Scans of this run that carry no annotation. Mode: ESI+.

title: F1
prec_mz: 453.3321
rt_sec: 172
peakList:
  187.036: 1000
  453.331: 286
  133.105: 245
  149.023: 213
  188.038: 156
  305.302: 124
  137.095: 121
  149.105: 117
  327.169: 115
  185.014: 110
  302.150: 110
  314.146: 108
  199.992: 107
  177.014: 105
  201.014: 105
  393.224: 105
  416.301: 105
  322.166: 101
  409.286: 101
  413.418: 101
  230.220: 99
  109.100: 98
  170.871: 98
  131.081: 94
  268.143: 94
  275.180: 94
  156.100: 92
  407.161: 92

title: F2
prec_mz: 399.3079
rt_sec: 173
peakList:
  399.308: 1000
  185.022: 144
  155.991: 125
  201.030: 125
  203.028: 121
  397.318: 121
  355.199: 102
  172.994: 98
  280.781: 98
  146.982: 96
  199.183: 94
  259.238: 94
  116.078: 93
  379.317: 89
  121.101: 86
  352.086: 86
  147.080: 84
  175.012: 84
  199.138: 83
  201.157: 83
  284.272: 83
  121.974: 79
  335.341: 79
  295.163: 77
  357.177: 77
  158.999: 76
  177.124: 76
  160.993: 75

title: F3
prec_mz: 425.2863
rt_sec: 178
peakList:
  425.287: 1000
  158.998: 263
  189.010: 230
  181.051: 218
  184.983: 212
  185.010: 203
  174.990: 198
  187.005: 164
  199.025: 153
  359.199: 141
  126.968: 138
  154.992: 137
  324.325: 137
  170.996: 128
  205.015: 126
  173.007: 125
  176.017: 125
  183.078: 122
  186.013: 107
  379.218: 105
  125.062: 104
  117.959: 101
  215.057: 101
  281.144: 98
  301.141: 98
  187.120: 96
  203.018: 96
  98.975: 95

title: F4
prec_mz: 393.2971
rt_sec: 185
peakList:
  149.024: 1000
  170.995: 221
  174.992: 220
  181.050: 215
  189.005: 209
  150.032: 208
  393.299: 187
  116.974: 176
  199.001: 173
  155.039: 160
  184.072: 158
  195.060: 135
  233.899: 126
  121.029: 114
  311.081: 114
  98.964: 111
  171.034: 111
  151.031: 108
  173.011: 108
  167.034: 100
  169.022: 100
  239.064: 100
  269.101: 100
  177.087: 99
  158.995: 97
  185.008: 97
  285.175: 96
  145.020: 94

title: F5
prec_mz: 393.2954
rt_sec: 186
peakList:
  149.023: 1000
  174.990: 301
  184.982: 266
  170.994: 230
  281.173: 223
  313.163: 165
  115.966: 162
  189.001: 153
  158.992: 150
  150.025: 147
  155.008: 138
  185.005: 134
  349.234: 132
  225.154: 126
  173.011: 119
  255.088: 119
  195.063: 105
  109.102: 102
  177.007: 101
  188.016: 101
  116.969: 99
  145.103: 99
  61.925: 98
  274.096: 98
  282.108: 98
  181.056: 96
  215.176: 95
  148.981: 93

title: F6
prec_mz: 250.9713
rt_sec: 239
peakList:
  115.960: 1000
  133.969: 312
  113.965: 141
  116.962: 123
  203.936: 123
  114.967: 116
  177.918: 82
  176.888: 81
  98.993: 72
  235.037: 72
  171.964: 71
  177.958: 70
  190.870: 69
  204.884: 68
  97.995: 67
  99.991: 66
  161.928: 66
  170.954: 64
  198.872: 64
  188.999: 62
  192.903: 62
  133.994: 61
  151.976: 61
  152.952: 61
  225.984: 61
  141.066: 60
  158.932: 60
  171.904: 60

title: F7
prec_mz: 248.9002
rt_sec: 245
peakList:
  115.960: 1000
  133.971: 248
  114.962: 138
  226.947: 117
  227.888: 102
  210.953: 98
  174.900: 95
  49.978: 92
  179.007: 89
  161.918: 83
  176.120: 83
  133.020: 82
  188.906: 82
  148.096: 81
  203.878: 81
  159.004: 80
  169.903: 80
  177.915: 80
  232.126: 80
  226.899: 78
  137.885: 73
  149.910: 73
  185.872: 72
  126.972: 71
  171.864: 71
  205.975: 71
  170.857: 70
  237.892: 70

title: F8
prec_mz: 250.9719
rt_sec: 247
peakList:
  115.960: 1000
  133.970: 383
  113.965: 162
  117.958: 103
  224.927: 85
  209.094: 83
  167.918: 74
  134.976: 70
  125.957: 65
  117.071: 64
  182.906: 62
  208.935: 61
  168.925: 60
  97.914: 58
  119.880: 58
  170.925: 58
  114.948: 56
  140.993: 56
  116.963: 55
  107.087: 55
  129.971: 55
  190.914: 55
  85.900: 54
  169.926: 54
  203.003: 54
  239.901: 54
  97.991: 53
  115.859: 53

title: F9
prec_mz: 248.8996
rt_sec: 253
peakList:
  115.960: 1000
  113.965: 384
  133.970: 306
  114.964: 215
  151.989: 120
  189.923: 120
  164.891: 115
  184.873: 107
  169.936: 104
  148.087: 99
  149.054: 97
  182.944: 97
  116.965: 96
  175.145: 96
  124.084: 94
  187.872: 94
  225.807: 94
  215.944: 93
  174.895: 91
  177.878: 91
  107.083: 89
  164.995: 88
  175.904: 88
  203.107: 88
  235.985: 88
  236.111: 88
  149.992: 86
  190.867: 83

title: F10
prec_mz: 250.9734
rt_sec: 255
peakList:
  115.961: 1000
  133.969: 319
  152.947: 138
  116.959: 91
  113.964: 81
  133.991: 75
  89.892: 71
  200.932: 67
  117.960: 66
  132.974: 64
  158.987: 62
  133.121: 61
  156.991: 59
  97.993: 58
  165.003: 58
  183.869: 58
  206.921: 57
  223.873: 57
  115.988: 56
  131.980: 55
  227.876: 55
  93.972: 53
  169.921: 53
  207.914: 52
  226.956: 52
  188.972: 51
  196.948: 51
  204.947: 51

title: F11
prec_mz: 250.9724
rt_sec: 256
peakList:
  115.960: 1000
  133.972: 169
  167.916: 111
  116.963: 99
  185.932: 78
  150.990: 71
  77.072: 69
  188.918: 69
  133.909: 65
  184.930: 62
  208.886: 62
  113.968: 59
  144.902: 59
  184.012: 57
  118.000: 56
  99.984: 54
  109.990: 54
  185.969: 54
  196.920: 54
  117.961: 52
  164.913: 52
  183.920: 51
  203.887: 51
  135.969: 50
  176.107: 50
  126.988: 49
  201.888: 49
  218.869: 49

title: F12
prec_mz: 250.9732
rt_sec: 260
peakList:
  115.961: 1000
  133.970: 196
  116.963: 131
  113.964: 120
  131.973: 102
  152.950: 95
  169.929: 72
  201.045: 63
  134.979: 60
  161.014: 60
  128.873: 59
  97.998: 58
  149.990: 58
  243.874: 58
  137.920: 57
  151.981: 57
  118.002: 57
  53.073: 56
  99.993: 55
  226.963: 55
  100.977: 54
  150.904: 54
  112.955: 53
  237.218: 53
  116.990: 52
  171.912: 52
  148.911: 51
  153.002: 51

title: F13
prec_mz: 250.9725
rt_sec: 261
peakList:
  115.961: 1000
  133.971: 347
  174.901: 187
  117.961: 179
  188.968: 166
  117.998: 149
  170.933: 133
  160.913: 128
  151.983: 126
  226.950: 124
  195.884: 119
  99.941: 117
  200.876: 116
  92.900: 114
  158.920: 114
  167.914: 114
  165.918: 112
  170.954: 112
  194.961: 112
  145.017: 109
  113.965: 107
  192.930: 105
  198.936: 103
  209.934: 103
  213.887: 103
  166.947: 102
  104.113: 100
  222.154: 100

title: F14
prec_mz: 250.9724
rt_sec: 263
peakList:
  115.960: 1000
  133.971: 293
  114.963: 121
  117.959: 98
  131.978: 97
  194.914: 97
  190.930: 94
  232.899: 82
  152.928: 70
  169.913: 69
  216.944: 68
  184.925: 66
  45.906: 65
  148.979: 62
  179.100: 60
  188.969: 60
  158.932: 59
  162.918: 59
  214.943: 59
  113.963: 58
  186.121: 58
  114.042: 57
  132.956: 57
  193.983: 57
  223.888: 57
  167.917: 56
  169.879: 55
  180.911: 55

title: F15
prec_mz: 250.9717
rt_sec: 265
peakList:
  115.961: 1000
  133.971: 385
  113.965: 359
  227.956: 93
  132.926: 87
  167.915: 87
  118.000: 86
  100.973: 85
  158.922: 85
  186.923: 85
  188.974: 85
  204.913: 85
  136.006: 83
  183.107: 83
  203.881: 83
  134.976: 82
  157.103: 81
  99.988: 80
  190.922: 80
  205.841: 80
  69.982: 77
  188.052: 77
  149.997: 76
  171.961: 76
  208.946: 76
  168.922: 74
  196.927: 74
  109.099: 73

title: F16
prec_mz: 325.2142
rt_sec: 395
peakList:
  325.211: 1000
  149.023: 270
  233.904: 221
  116.973: 185
  137.130: 181
  167.085: 140
  323.195: 140
  107.089: 138
  285.192: 133
  230.864: 128
  159.147: 120
  181.122: 119
  189.155: 111
  185.049: 107
  98.970: 106
  177.132: 102
  133.101: 101
  156.911: 94
  150.985: 93
  257.235: 93
  285.278: 93
  115.964: 91
  149.066: 91
  152.994: 91
  155.007: 91
  119.084: 89
  192.871: 89
  202.862: 89

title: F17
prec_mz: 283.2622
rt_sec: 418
peakList:
  201.127: 1000
  228.891: 982
  220.868: 900
  91.053: 872
  238.879: 825
  134.093: 807
  210.884: 778
  153.120: 713
  192.871: 713
  133.107: 643
  215.146: 643
  156.091: 567
  233.899: 556
  197.132: 550
  214.132: 544
  281.288: 532
  230.865: 497
  240.268: 462
  142.082: 438
  205.896: 438
  159.085: 427
  153.026: 421
  221.873: 415
  165.067: 404
  173.155: 398
  98.962: 392
  143.091: 392
  183.118: 386

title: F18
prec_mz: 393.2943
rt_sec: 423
peakList:
  149.023: 1000
  184.989: 155
  150.026: 141
  174.992: 132
  134.098: 126
  185.012: 104
  331.177: 103
  209.086: 96
  313.167: 96
  143.001: 90
  379.309: 90
  156.980: 86
  126.971: 85
  241.196: 78
  124.119: 76
  131.007: 74
  145.019: 74
  175.030: 74
  151.037: 73
  153.019: 73
  157.010: 72
  127.003: 71
  141.014: 70
  237.123: 70
  281.154: 70
  321.103: 70
  170.993: 68
  350.298: 68

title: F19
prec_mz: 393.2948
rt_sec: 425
peakList:
  149.023: 1000
  199.029: 323
  174.991: 277
  313.166: 245
  121.029: 180
  185.012: 180
  170.997: 167
  173.007: 164
  184.989: 151
  189.002: 143
  227.055: 142
  157.018: 134
  167.039: 125
  156.976: 110
  133.994: 99
  172.969: 98
  331.184: 97
  162.987: 90
  139.120: 86
  158.998: 84
  126.976: 82
  80.986: 80
  175.990: 80
  191.026: 80
  128.991: 79
  131.004: 79
  155.017: 79
  172.001: 79

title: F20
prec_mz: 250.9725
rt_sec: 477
peakList:
  115.961: 1000
  116.964: 185
  117.997: 175
  150.919: 171
  167.917: 171
  97.990: 164
  133.970: 157
  124.092: 132
  132.906: 132
  170.956: 127
  131.929: 123
  134.968: 121
  166.921: 118
  186.903: 116
  168.926: 114
  109.108: 112
  152.943: 111
  165.016: 111
  167.859: 111
  113.963: 107
  225.870: 105
  205.844: 103
  117.000: 102
  174.100: 102
  198.858: 102
  228.858: 102
  144.993: 100
  227.958: 100

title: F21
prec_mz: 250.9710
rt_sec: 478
peakList:
  115.960: 1000
  133.969: 347
  117.961: 144
  245.817: 126
  116.970: 116
  167.919: 116
  198.942: 111
  118.000: 89
  175.001: 88
  200.864: 88
  134.974: 85
  196.906: 85
  137.957: 80
  203.067: 80
  113.965: 75
  166.916: 75
  173.131: 75
  174.893: 75
  211.949: 74
  186.936: 72
  129.903: 71
  113.910: 69
  195.878: 69
  248.897: 69
  156.063: 68
  222.887: 66
  140.962: 65
  151.104: 65

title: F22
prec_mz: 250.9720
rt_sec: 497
peakList:
  115.960: 1000
  133.970: 433
  114.964: 152
  113.964: 144
  190.938: 115
  208.913: 109
  148.940: 95
  157.883: 93
  76.973: 88
  131.980: 88
  134.976: 88
  66.078: 79
  156.891: 78
  180.898: 76
  63.023: 74
  209.937: 74
  156.988: 73
  170.958: 73
  168.084: 71
  185.092: 71
  210.928: 71
  151.986: 70
  117.958: 68
  149.906: 68
  158.924: 68
  180.916: 68
  140.998: 65
  187.918: 64

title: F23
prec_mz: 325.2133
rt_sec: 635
peakList:
  149.024: 1000
  325.215: 657
  174.993: 158
  285.177: 135
  247.216: 131
  150.022: 125
  196.972: 125
  108.900: 123
  109.986: 119
  122.101: 119
  143.997: 114
  152.997: 111
  178.170: 110
  323.200: 107
  194.102: 102
  185.943: 101
  319.004: 98
  155.002: 96
  227.016: 96
  237.963: 96
  125.002: 95
  161.130: 95
  171.126: 95
  289.217: 95
  105.035: 93
  131.081: 93
  159.119: 93
  106.040: 92

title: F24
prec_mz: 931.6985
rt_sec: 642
peakList:
  843.608: 1000
  931.699: 851
  844.611: 584
  913.692: 425
  335.217: 368
  678.487: 241
  915.694: 207
  914.702: 199
  845.620: 187
  317.213: 180
  762.575: 177
  336.222: 146
  619.460: 145
  693.512: 143
  597.500: 142
  640.462: 141
  598.483: 139
  792.592: 131
  832.584: 126
  341.250: 123
  567.363: 119
  565.381: 108
  842.619: 108
  483.342: 107
  791.573: 107
  485.365: 100
  333.201: 99
  555.354: 97

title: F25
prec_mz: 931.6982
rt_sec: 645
peakList:
  843.611: 1000
  844.615: 860
  931.704: 654
  913.684: 537
  914.701: 499
  619.468: 355
  915.690: 214
  635.471: 186
  845.612: 186
  763.574: 184
  761.581: 181
  611.463: 180
  653.477: 171
  622.396: 142
  679.476: 142
  815.611: 142
  762.569: 138
  680.497: 136
  317.201: 135
  779.574: 133
  399.330: 129
  335.222: 127
  137.137: 126
  637.489: 124
  636.444: 121
  654.472: 120
  860.618: 114
  307.104: 111

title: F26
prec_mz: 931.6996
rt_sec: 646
peakList:
  843.608: 1000
  931.704: 517
  844.625: 486
  913.686: 272
  678.481: 249
  779.560: 225
  914.695: 219
  845.610: 205
  651.462: 189
  815.640: 188
  791.575: 181
  915.709: 181
  485.359: 178
  123.116: 147
  119.089: 145
  761.577: 139
  679.496: 130
  597.491: 129
  273.183: 125
  654.489: 122
  762.584: 122
  814.586: 122
  668.516: 121
  892.711: 120
  457.325: 116
  593.450: 114
  832.591: 114
  459.352: 111

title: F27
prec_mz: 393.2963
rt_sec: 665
peakList:
  149.024: 1000
  189.004: 341
  158.995: 260
  150.030: 211
  170.990: 189
  174.991: 186
  313.174: 174
  184.980: 168
  149.052: 162
  167.039: 142
  116.970: 141
  187.027: 138
  253.911: 138
  177.003: 135
  195.077: 123
  251.066: 112
  157.013: 109
  161.999: 109
  113.097: 106
  132.993: 106
  149.100: 106
  271.174: 106
  162.997: 105
  164.083: 105
  191.033: 105
  179.038: 103
  185.009: 100
  274.113: 100

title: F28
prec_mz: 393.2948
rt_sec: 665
peakList:
  149.024: 1000
  174.991: 222
  173.009: 156
  150.022: 152
  185.011: 120
  167.038: 107
  331.173: 104
  160.968: 102
  189.002: 99
  116.986: 93
  191.021: 89
  153.019: 88
  349.189: 88
  184.985: 86
  122.033: 84
  115.103: 76
  146.995: 76
  158.959: 73
  98.888: 71
  157.976: 70
  169.051: 70
  115.981: 69
  337.182: 69
  208.032: 68
  347.906: 68
  140.985: 67
  141.019: 67
  152.975: 67

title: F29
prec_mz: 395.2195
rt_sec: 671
peakList:
  174.991: 1000
  189.005: 922
  170.995: 765
  184.985: 712
  185.011: 667
  173.010: 623
  313.165: 615
  199.000: 571
  331.179: 535
  158.997: 528
  167.037: 450
  157.017: 442
  191.001: 427
  116.985: 397
  176.985: 367
  199.025: 342
  187.024: 324
  142.999: 314
  333.174: 303
  145.016: 274
  172.989: 249
  241.077: 242
  177.005: 241
  169.033: 240
  349.188: 237
  209.084: 230
  156.980: 229
  181.053: 229

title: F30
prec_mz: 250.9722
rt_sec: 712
peakList:
  115.960: 1000
  133.968: 347
  113.966: 210
  204.928: 179
  117.959: 127
  208.956: 126
  129.980: 124
  156.887: 111
  106.075: 110
  167.919: 107
  117.994: 105
  116.967: 102
  101.946: 100
  165.910: 100
  212.954: 97
  189.160: 94
  191.147: 94
  149.941: 93
  121.104: 88
  225.136: 88
  137.965: 86
  158.864: 86
  191.076: 86
  207.870: 86
  159.072: 85
  136.011: 82
  190.933: 82
  193.963: 82

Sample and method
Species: Homo sapiens
Acquired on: maXis
Study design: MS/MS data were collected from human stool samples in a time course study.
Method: maXis instrument, MS/MS
Material: stool
Dataset: Human Stool Study from Human Stool
